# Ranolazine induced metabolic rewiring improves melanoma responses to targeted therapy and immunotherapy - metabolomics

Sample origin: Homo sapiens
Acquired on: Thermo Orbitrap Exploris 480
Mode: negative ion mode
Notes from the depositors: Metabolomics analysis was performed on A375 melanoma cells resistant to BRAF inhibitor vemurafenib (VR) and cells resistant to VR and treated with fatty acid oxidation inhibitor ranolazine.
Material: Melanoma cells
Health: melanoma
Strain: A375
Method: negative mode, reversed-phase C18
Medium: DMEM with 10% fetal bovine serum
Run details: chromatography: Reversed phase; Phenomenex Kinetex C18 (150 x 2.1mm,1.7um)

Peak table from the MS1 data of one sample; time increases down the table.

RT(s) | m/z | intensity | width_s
11 | 235.974 | 5.2e5 | 7
11 | 101.024 | 3.0e5 | 1
11 | 116.035 | 9.8e4 | 13
11 | 145.963 | 1.7e5 | 3
11 | 194.906 | 1.6e5 | 2
11 | 134.895 | 1.5e5 | 12
11 | 99.020 | 1.4e5 | 5
11 | 143.071 | 1.1e5 | 11
11 | 115.051 | 3.1e5 | 6
12 | 101.024 | 3.0e5 | 1
13 | 112.986 | 1.6e5 | 7
13 | 72.009 | 1.5e5 | 12
13 | 127.001 | 2.7e5 | 2
13 | 121.030 | 2.1e5 | 2
13 | 194.906 | 1.8e5 | 3
14 | 68.014 | 2.8e5 | 3
14 | 121.030 | 1.9e5 | 1
14 | 141.017 | 4.7e5 | 2
15 | 145.963 | 1.8e5 | 3
15 | 171.103 | 1.6e5 | 8
15 | 161.046 | 1.4e5 | 8
15 | 89.024 | 5.1e5 | 9
15 | 101.024 | 3.0e5 | 10
15 | 127.001 | 2.5e5 | 2
15 | 101.061 | 1.3e5 | 11
16 | 121.030 | 2.2e5 | 3
16 | 157.123 | 6.8e5 | 13
16 | 194.906 | 1.6e5 | 1
16 | 99.020 | 1.4e5 | 3
16 | 96.970 | 1.2e5 | 17
17 | 113.036 | 1.7e5 | 15
17 | 127.001 | 2.9e5 | 2
17 | 68.014 | 2.7e5 | 4
17 | 103.004 | 1.0e5 | 11
18 | 121.030 | 2.3e5 | 3
18 | 127.001 | 2.5e5 | 1
19 | 115.051 | 3.0e5 | 6
19 | 68.014 | 2.6e5 | 1
20 | 68.014 | 2.6e5 | 2
20 | 94.981 | 1.1e5 | 4
20 | 141.017 | 4.7e5 | 4
20 | 145.963 | 1.5e5 | 1
21 | 75.009 | 5.0e5 | 13
21 | 194.906 | 1.7e5 | 6
21 | 113.024 | 8.0e4 | 3
21 | 145.963 | 1.5e5 | 2
21 | 116.035 | 1.1e5 | 19
21 | 95.025 | 1.0e5 | 2
22 | 112.986 | 1.7e5 | 15
22 | 222.956 | 6.0e4 | 20
22 | 173.046 | 9.8e4 | 15
23 | 89.024 | 4.6e5 | 4
23 | 68.014 | 2.5e5 | 2
23 | 121.030 | 2.0e5 | 5
23 | 85.004 | 1.4e5 | 4
23 | 145.963 | 1.6e5 | 2
23 | 176.970 | 6.7e4 | 27
23 | 235.974 | 5.6e5 | 20
24 | 115.051 | 2.9e5 | 2
24 | 127.001 | 2.7e5 | 12
24 | 121.030 | 2.1e5 | 2
24 | 99.020 | 1.4e5 | 8
24 | 201.025 | 1.2e5 | 1
25 | 94.981 | 1.1e5 | 11
26 | 141.017 | 4.0e5 | 1
26 | 417.322 | 1.3e5 | 2
26 | 403.306 | 6.1e4 | 2
26 | 885.550 | 2.8e5 | 2
26 | 788.545 | 2.1e5 | 2
26 | 747.518 | 2.0e5 | 1
26 | 742.540 | 1.3e5 | 2
26 | 861.550 | 1.2e5 | 1
26 | 174.955 | 1.1e5 | 24
26 | 835.534 | 1.0e5 | 2
26 | 760.513 | 7.3e4 | 2
26 | 716.524 | 6.6e4 | 1
26 | 786.529 | 6.5e4 | 1
26 | 883.534 | 6.3e4 | 1
26 | 775.550 | 6.2e4 | 2
26 | 722.513 | 9.2e4 | 2
26 | 766.540 | 9.0e4 | 2
26 | 863.566 | 8.2e4 | 2
26 | 746.513 | 7.1e4 | 2
26 | 834.529 | 5.4e4 | 2
26 | 227.399 | 5.1e4 | 3
26 | 115.051 | 3.0e5 | 3
27 | 115.051 | 2.8e5 | 2
28 | 68.014 | 2.7e5 | 5
28 | 99.020 | 1.4e5 | 2
29 | 101.024 | 2.9e5 | 2
29 | 68.014 | 2.5e5 | 1
29 | 141.017 | 4.5e5 | 5
29 | 113.036 | 1.8e5 | 8
29 | 143.071 | 1.1e5 | 14
29 | 115.051 | 3.2e5 | 2
29 | 121.030 | 2.2e5 | 5
29 | 145.963 | 1.5e5 | 5
30 | 89.024 | 5.2e5 | 6
30 | 85.004 | 1.5e5 | 6
31 | 194.906 | 2.1e5 | 10
31 | 216.854 | 1.2e5 | 1
31 | 115.051 | 3.1e5 | 3
31 | 342.044 | 2.7e5 | 2
31 | 99.020 | 1.7e5 | 9
31 | 69.009 | 1.4e5 | 30
32 | 504.943 | 4.2e5 | 4
32 | 403.009 | 2.1e5 | 2
32 | 72.009 | 1.8e5 | 16
32 | 598.902 | 1.7e5 | 3
32 | 543.965 | 9.7e4 | 3
32 | 539.879 | 8.4e4 | 3
32 | 429.472 | 5.9e4 | 2
32 | 410.927 | 5.7e4 | 3
32 | 641.132 | 5.4e4 | 1
32 | 510.429 | 5.2e4 | 2
32 | 376.980 | 5.2e4 | 2
32 | 159.528 | 5.1e5 | 4
32 | 527.971 | 4.9e5 | 3
32 | 562.906 | 3.2e5 | 3
32 | 621.929 | 3.2e5 | 3
32 | 522.434 | 3.0e5 | 2
32 | 533.948 | 2.8e5 | 2
32 | 282.447 | 1.2e5 | 3
32 | 599.900 | 1.2e5 | 4
32 | 511.420 | 1.1e5 | 3
32 | 438.914 | 1.1e5 | 2
32 | 440.985 | 1.0e5 | 2
32 | 99.009 | 9.7e4 | 16
32 | 541.946 | 8.6e4 | 4
32 | 530.932 | 8.4e4 | 2
32 | 278.952 | 8.3e4 | 3
32 | 607.914 | 7.2e4 | 3
32 | 325.065 | 6.2e4 | 3
32 | 270.933 | 5.8e4 | 3
32 | 304.087 | 2.9e5 | 6
32 | 113.024 | 2.8e5 | 4
32 | 268.445 | 2.7e5 | 5
32 | 488.045 | 2.3e5 | 2
32 | 263.475 | 2.2e5 | 4
32 | 561.908 | 2.2e5 | 4
32 | 175.025 | 2.0e5 | 5
32 | 252.491 | 1.8e5 | 3
32 | 173.009 | 1.7e5 | 1
32 | 96.960 | 1.7e5 | 7
32 | 577.903 | 1.5e5 | 4
32 | 134.047 | 1.3e5 | 4
32 | 301.475 | 1.3e5 | 2
32 | 623.925 | 1.3e5 | 3
32 | 251.962 | 1.2e5 | 3
32 | 95.025 | 1.2e5 | 11
32 | 322.003 | 9.3e4 | 2
32 | 600.898 | 9.3e4 | 2
32 | 450.448 | 8.6e4 | 2
32 | 289.961 | 8.4e4 | 3
32 | 303.952 | 7.8e4 | 1
32 | 426.854 | 7.1e4 | 2
32 | 441.983 | 6.5e4 | 1
32 | 394.908 | 6.4e4 | 2
32 | 128.527 | 5.5e4 | 2
33 | 166.975 | 4.4e5 | 1
33 | 74.025 | 3.8e5 | 11
33 | 86.025 | 2.3e5 | 8
33 | 103.004 | 1.2e5 | 15
33 | 471.066 | 1.2e5 | 2
33 | 542.445 | 1.1e5 | 2
33 | 608.912 | 9.6e4 | 2
33 | 827.058 | 9.4e4 | 2
33 | 450.947 | 8.5e4 | 3
33 | 193.023 | 8.3e4 | 1
33 | 521.943 | 8.1e4 | 3
33 | 372.040 | 7.1e4 | 4
33 | 603.957 | 6.2e4 | 2
33 | 298.954 | 6.1e4 | 3
33 | 601.009 | 5.7e4 | 3
33 | 286.478 | 5.5e4 | 2
33 | 506.055 | 6.7e5 | 2
33 | 240.977 | 2.8e5 | 5
33 | 252.486 | 2.8e5 | 3
33 | 622.927 | 1.8e5 | 3
33 | 353.004 | 1.6e5 | 3
33 | 304.079 | 1.3e5 | 5
33 | 269.443 | 1.1e5 | 4
33 | 377.034 | 1.0e5 | 2
33 | 660.059 | 8.8e4 | 3
33 | 418.955 | 8.0e4 | 2
33 | 585.884 | 6.4e4 | 3
33 | 432.971 | 6.0e4 | 3
33 | 365.520 | 5.8e4 | 2
33 | 579.899 | 5.5e4 | 4
33 | 342.517 | 5.2e4 | 2
33 | 289.010 | 6.5e5 | 4
33 | 418.030 | 3.7e5 | 4
33 | 360.971 | 3.4e5 | 3
33 | 489.076 | 3.2e5 | 2
33 | 240.051 | 3.2e5 | 3
33 | 401.051 | 2.9e5 | 3
33 | 227.398 | 2.8e5 | 2
33 | 443.021 | 2.4e5 | 4
33 | 428.027 | 1.4e5 | 5
33 | 290.968 | 1.4e5 | 2
33 | 232.939 | 1.0e5 | 3
33 | 422.088 | 9.8e4 | 2
33 | 294.467 | 9.7e4 | 3
33 | 530.432 | 7.4e4 | 3
33 | 290.945 | 5.4e4 | 2
33 | 264.952 | 4.6e5 | 5
33 | 370.979 | 4.5e5 | 4
33 | 216.051 | 2.5e5 | 4
33 | 266.900 | 2.4e5 | 2
33 | 273.966 | 1.7e5 | 2
33 | 229.047 | 1.3e5 | 4
33 | 236.016 | 1.2e5 | 2
33 | 531.098 | 1.2e5 | 2
33 | 109.041 | 1.2e5 | 8
33 | 127.040 | 1.1e5 | 11
33 | 498.935 | 1.0e5 | 4
33 | 845.984 | 9.9e4 | 2
33 | 609.082 | 9.8e4 | 2
33 | 439.434 | 9.7e4 | 2
33 | 822.957 | 9.6e4 | 3
33 | 514.119 | 8.4e4 | 2
33 | 429.020 | 8.3e4 | 4
33 | 498.956 | 8.3e4 | 4
33 | 587.030 | 7.5e4 | 2
33 | 204.945 | 6.7e4 | 2
33 | 583.991 | 6.5e4 | 2
33 | 715.979 | 5.7e4 | 1
33 | 523.935 | 5.4e4 | 2
33 | 705.999 | 5.3e4 | 1
34 | 288.448 | 7.4e5 | 4
34 | 75.009 | 5.6e5 | 11
34 | 368.999 | 4.3e5 | 4
34 | 68.014 | 3.1e5 | 5
34 | 306.961 | 2.4e5 | 3
34 | 268.944 | 1.9e5 | 4
34 | 323.029 | 1.7e5 | 5
34 | 183.996 | 1.5e5 | 4
34 | 246.939 | 1.5e5 | 3
34 | 628.056 | 1.3e5 | 2
34 | 206.968 | 1.1e5 | 2
34 | 319.007 | 1.1e5 | 4
34 | 578.901 | 1.0e5 | 3
34 | 176.935 | 9.8e4 | 2
34 | 678.984 | 8.7e4 | 2
34 | 199.170 | 7.6e4 | 11
34 | 668.954 | 7.2e4 | 2
34 | 591.989 | 6.2e4 | 1
34 | 599.981 | 6.1e4 | 2
34 | 308.978 | 6.3e5 | 4
34 | 211.001 | 2.7e5 | 4
34 | 484.966 | 2.5e5 | 5
34 | 352.968 | 2.5e5 | 4
34 | 289.445 | 2.4e5 | 4
34 | 611.145 | 2.1e5 | 4
34 | 232.010 | 2.1e5 | 2
34 | 336.973 | 1.5e5 | 3
34 | 532.961 | 1.4e5 | 5
34 | 742.068 | 1.4e5 | 3
34 | 418.990 | 1.4e5 | 2
34 | 497.937 | 1.3e5 | 4
34 | 524.982 | 1.3e5 | 3
34 | 360.034 | 1.2e5 | 2
34 | 285.911 | 1.1e5 | 2
34 | 473.082 | 1.1e5 | 2
34 | 338.066 | 1.1e5 | 4
34 | 291.946 | 1.0e5 | 3
34 | 396.021 | 9.3e4 | 3
34 | 452.995 | 8.4e4 | 3
34 | 158.939 | 8.3e4 | 3
34 | 248.935 | 7.6e4 | 2
34 | 292.945 | 7.5e4 | 3
34 | 267.438 | 7.4e4 | 2
34 | 158.924 | 6.1e4 | 3
34 | 438.935 | 6.0e4 | 2
34 | 268.916 | 5.3e5 | 1
34 | 67.342 | 4.3e5 | 5
34 | 305.069 | 3.9e5 | 4
34 | 377.013 | 3.9e5 | 4
34 | 247.057 | 2.7e5 | 4
34 | 421.064 | 2.1e5 | 2
34 | 717.024 | 2.1e5 | 3
34 | 550.025 | 2.0e5 | 3
34 | 604.071 | 1.7e5 | 5
34 | 693.997 | 1.6e5 | 3
34 | 193.969 | 1.0e5 | 3
34 | 202.950 | 9.0e4 | 3
34 | 380.027 | 8.9e4 | 2
34 | 817.111 | 6.9e4 | 1
34 | 733.020 | 6.7e4 | 2
34 | 483.982 | 6.5e4 | 4
34 | 211.025 | 5.3e4 | 2
34 | 264.943 | 1.9e5 | 2
34 | 115.076 | 1.4e5 | 31
34 | 465.982 | 9.4e4 | 3
34 | 359.002 | 7.8e4 | 3
34 | 67.453 | 7.4e4 | 4
35 | 401.060 | 4.7e5 | 3
35 | 192.018 | 4.6e5 | 4
35 | 174.947 | 3.0e5 | 1
35 | 171.103 | 2.7e5 | 17
35 | 266.958 | 2.5e5 | 2
35 | 329.938 | 1.7e5 | 2
35 | 318.424 | 1.5e5 | 1
35 | 129.092 | 1.4e5 | 33
35 | 648.002 | 9.6e4 | 1
35 | 445.015 | 8.7e4 | 1
35 | 240.485 | 6.0e4 | 3
35 | 303.035 | 7.2e5 | 4
35 | 418.039 | 3.1e5 | 3
35 | 340.993 | 2.7e5 | 4
35 | 121.030 | 2.6e5 | 5
35 | 101.061 | 1.7e5 | 11
35 | 317.925 | 1.5e5 | 2
35 | 87.045 | 1.5e5 | 27
35 | 588.075 | 1.3e5 | 4
35 | 523.999 | 1.3e5 | 1
35 | 675.880 | 8.5e4 | 1
35 | 213.908 | 7.6e4 | 1
35 | 178.973 | 7.4e4 | 1
35 | 675.987 | 7.0e4 | 2
35 | 580.938 | 5.7e5 | 2
35 | 608.079 | 5.1e5 | 5
35 | 354.984 | 3.5e5 | 4
35 | 101.024 | 3.4e5 | 9
35 | 579.954 | 2.8e5 | 3
35 | 193.024 | 2.2e5 | 2
35 | 329.439 | 1.9e5 | 2
35 | 617.018 | 1.2e5 | 1
35 | 486.921 | 9.7e4 | 1
35 | 519.041 | 9.2e4 | 1
35 | 344.916 | 8.9e4 | 2
35 | 256.972 | 6.8e4 | 4
35 | 516.966 | 5.8e4 | 4
36 | 427.026 | 6.8e5 | 6
36 | 436.966 | 5.8e5 | 2
36 | 534.943 | 2.9e5 | 2
36 | 303.012 | 2.5e5 | 2
36 | 699.913 | 2.3e5 | 2
36 | 372.994 | 2.1e5 | 3
36 | 282.020 | 1.9e5 | 4
36 | 711.117 | 1.9e5 | 4
36 | 678.915 | 1.7e5 | 2
36 | 677.931 | 1.6e5 | 2
36 | 401.016 | 1.3e5 | 5
36 | 92.025 | 1.1e5 | 32
36 | 126.965 | 1.1e5 | 1
36 | 597.885 | 1.1e5 | 1
36 | 535.037 | 9.3e4 | 4
36 | 619.960 | 3.2e5 | 2
36 | 319.044 | 2.4e5 | 4
36 | 310.531 | 1.4e5 | 2
36 | 656.075 | 1.3e5 | 3
36 | 98.967 | 1.2e5 | 1
36 | 601.936 | 3.8e5 | 2
36 | 500.972 | 2.4e5 | 2
36 | 480.982 | 1.9e5 | 6
36 | 385.818 | 1.6e5 | 2
36 | 701.942 | 6.9e5 | 3
36 | 268.983 | 5.4e5 | 3
36 | 231.062 | 4.3e5 | 2
36 | 289.033 | 3.9e5 | 3
36 | 380.940 | 3.6e5 | 3
36 | 704.051 | 3.2e5 | 3
36 | 757.862 | 2.0e5 | 3
36 | 462.922 | 1.8e5 | 2
36 | 706.813 | 1.8e5 | 2
36 | 178.884 | 1.6e5 | 4
36 | 212.981 | 1.6e5 | 1
36 | 387.010 | 1.5e5 | 3
36 | 276.021 | 1.5e5 | 4
36 | 598.883 | 1.4e5 | 3
36 | 98.956 | 9.2e4 | 3
37 | 129.019 | 5.5e5 | 3
37 | 333.059 | 5.2e5 | 2
37 | 230.991 | 5.2e5 | 2
37 | 145.014 | 5.2e5 | 2
37 | 156.030 | 4.8e5 | 2
37 | 71.014 | 4.2e5 | 3
37 | 88.040 | 4.1e5 | 3
37 | 684.831 | 3.2e5 | 2
37 | 88.988 | 2.7e5 | 2
37 | 85.029 | 2.7e5 | 3
37 | 72.993 | 2.4e5 | 3
37 | 135.895 | 2.2e5 | 3
37 | 272.018 | 2.2e5 | 2
37 | 371.015 | 2.1e5 | 2
37 | 642.774 | 2.0e5 | 2
37 | 799.919 | 1.9e5 | 2
37 | 344.039 | 1.8e5 | 3
37 | 102.056 | 7.1e5 | 3
37 | 216.928 | 6.8e5 | 3
37 | 326.989 | 3.9e5 | 2
37 | 454.976 | 3.4e5 | 3
37 | 284.978 | 2.6e5 | 2
37 | 228.064 | 2.6e5 | 6
37 | 142.975 | 2.5e5 | 3
37 | 758.860 | 2.0e5 | 3
37 | 203.067 | 1.7e5 | 3
37 | 782.809 | 1.3e5 | 2
37 | 129.039 | 1.3e5 | 3
